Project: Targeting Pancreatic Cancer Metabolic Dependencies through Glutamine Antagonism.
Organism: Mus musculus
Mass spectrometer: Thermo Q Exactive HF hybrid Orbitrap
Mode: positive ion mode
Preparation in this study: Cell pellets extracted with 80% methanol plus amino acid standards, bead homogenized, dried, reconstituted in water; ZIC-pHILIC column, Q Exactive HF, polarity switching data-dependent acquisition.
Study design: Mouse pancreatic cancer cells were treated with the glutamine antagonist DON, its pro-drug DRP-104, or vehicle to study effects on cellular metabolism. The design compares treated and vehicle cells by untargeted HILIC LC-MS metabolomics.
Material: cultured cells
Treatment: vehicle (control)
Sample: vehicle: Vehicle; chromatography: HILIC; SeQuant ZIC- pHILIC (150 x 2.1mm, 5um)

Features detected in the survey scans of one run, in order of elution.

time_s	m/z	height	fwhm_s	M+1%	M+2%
565	78.0096	1.8e5	12	-	-
565	78.0335	1.7e5	5	-	-
565	130.1808	9.9e4	14	-	-
565	121.8898	5.0e4	28	-	-
565	129.9142	4.0e4	9	-	-
566	121.9105	1.9e5	7	-	-
566	78.0104	1.8e5	8	-	-
566	130.4822	1.7e5	8	-	-
566	129.7067	1.1e5	31	-	-
566	130.6135	9.9e4	22	-	-
566	121.8884	9.1e4	9	-	-
566	121.9326	8.0e4	11	-	-
566	940.8834	7.8e4	17	-	-
566	121.9355	5.5e4	27	-	-
566	78.0013	5.2e4	30	-	-
567	129.8369	2.0e5	12	-	-
567	218.1133	8.7e4	20	-	-
567	366.1319	6.8e4	11	-	-
567	190.1072	5.8e4	36	-	-
567	129.1028	4.6e4	16	-	-
567	940.6847	4.5e4	20	-	-
567	106.0866	3.7e4	90	-	-
569	121.9310	2.0e5	8	-	-
569	121.8863	1.8e5	11	-	-
569	168.0688	1.8e5	35	-	-
569	940.9840	1.2e5	14	-	-
569	121.9146	7.8e4	8	-	-
569	121.9179	7.0e4	25	-	-
569	121.9013	6.1e4	18	-	-
569	121.9137	6.1e4	38	-	-
569	175.0577	5.9e4	15	-	-
569	794.6009	4.1e4	16	-	-
570	121.8853	2.1e5	9	-	-
570	78.0214	1.5e5	13	-	-
570	230.1130	1.1e5	16	-	-
570	121.9095	8.7e4	15	-	-
570	78.0432	8.2e4	18	-	-
570	177.0869	7.5e4	20	-	-
570	941.0834	7.3e4	22	-	-
570	437.1316	5.9e4	22	-	-
